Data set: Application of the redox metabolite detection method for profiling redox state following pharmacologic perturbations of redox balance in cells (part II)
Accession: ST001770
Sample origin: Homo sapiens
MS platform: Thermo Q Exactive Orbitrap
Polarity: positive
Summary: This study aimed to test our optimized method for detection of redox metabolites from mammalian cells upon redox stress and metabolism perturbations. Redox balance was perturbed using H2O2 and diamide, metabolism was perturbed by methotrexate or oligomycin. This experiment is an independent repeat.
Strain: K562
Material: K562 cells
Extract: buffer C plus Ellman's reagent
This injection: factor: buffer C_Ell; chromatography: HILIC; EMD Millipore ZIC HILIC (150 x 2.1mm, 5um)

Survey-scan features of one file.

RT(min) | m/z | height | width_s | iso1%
7.98 | 198.128 | 7.9e4 | 13 | -
7.98 | 384.179 | 5.8e4 | 9 | -
8.01 | 244.129 | 8.5e5 | 17 | -
8.01 | 314.084 | 7.5e5 | 17 | 12
8.01 | 149.027 | 7.4e5 | 13 | -
8.01 | 274.092 | 6.2e5 | 15 | -
8.01 | 204.009 | 2.7e5 | 11 | -
8.01 | 405.189 | 2.2e5 | 24 | -
8.01 | 210.017 | 1.2e5 | 11 | -
8.01 | 203.085 | 1.1e5 | 17 | -
8.01 | 372.065 | 9.0e4 | 17 | -
8.01 | 355.233 | 7.4e4 | 13 | -
8.01 | 287.134 | 6.0e4 | 9 | -
8.01 | 419.990 | 5.8e4 | 11 | -
8.01 | 126.055 | 5.6e4 | 13 | -
8.01 | 333.030 | 5.3e4 | 9 | -
8.05 | 236.149 | 2.6e5 | 17 | -
8.05 | 181.008 | 1.4e5 | 13 | -
8.05 | 288.166 | 1.1e5 | 13 | -
8.08 | 440.205 | 1.2e5 | 33 | -
8.08 | 269.110 | 9.6e4 | 11 | -
8.08 | 471.292 | 9.5e4 | 13 | -
8.08 | 172.067 | 8.7e4 | 9 | -
8.08 | 265.179 | 6.2e4 | 24 | -
8.08 | 131.118 | 5.2e4 | 17 | -
8.08 | 102.055 | 5.1e4 | 13 | -
8.12 | 224.113 | 2.5e5 | 17 | -
8.12 | 207.086 | 2.4e5 | 11 | -
8.12 | 209.003 | 1.8e5 | 13 | -
8.12 | 377.030 | 1.4e5 | 30 | -
8.12 | 226.082 | 1.3e5 | 32 | -
8.12 | 225.048 | 1.2e5 | 9 | -
8.12 | 242.123 | 1.2e5 | 13 | -
8.12 | 285.200 | 7.2e4 | 22 | -
8.12 | 219.195 | 5.7e4 | 9 | -
8.12 | 185.056 | 5.5e4 | 9 | -
8.16 | 247.128 | 9.1e5 | 15 | 8
8.16 | 530.997 | 4.4e5 | 9 | -
8.16 | 231.145 | 1.9e5 | 13 | -
8.16 | 203.066 | 1.6e5 | 15 | -
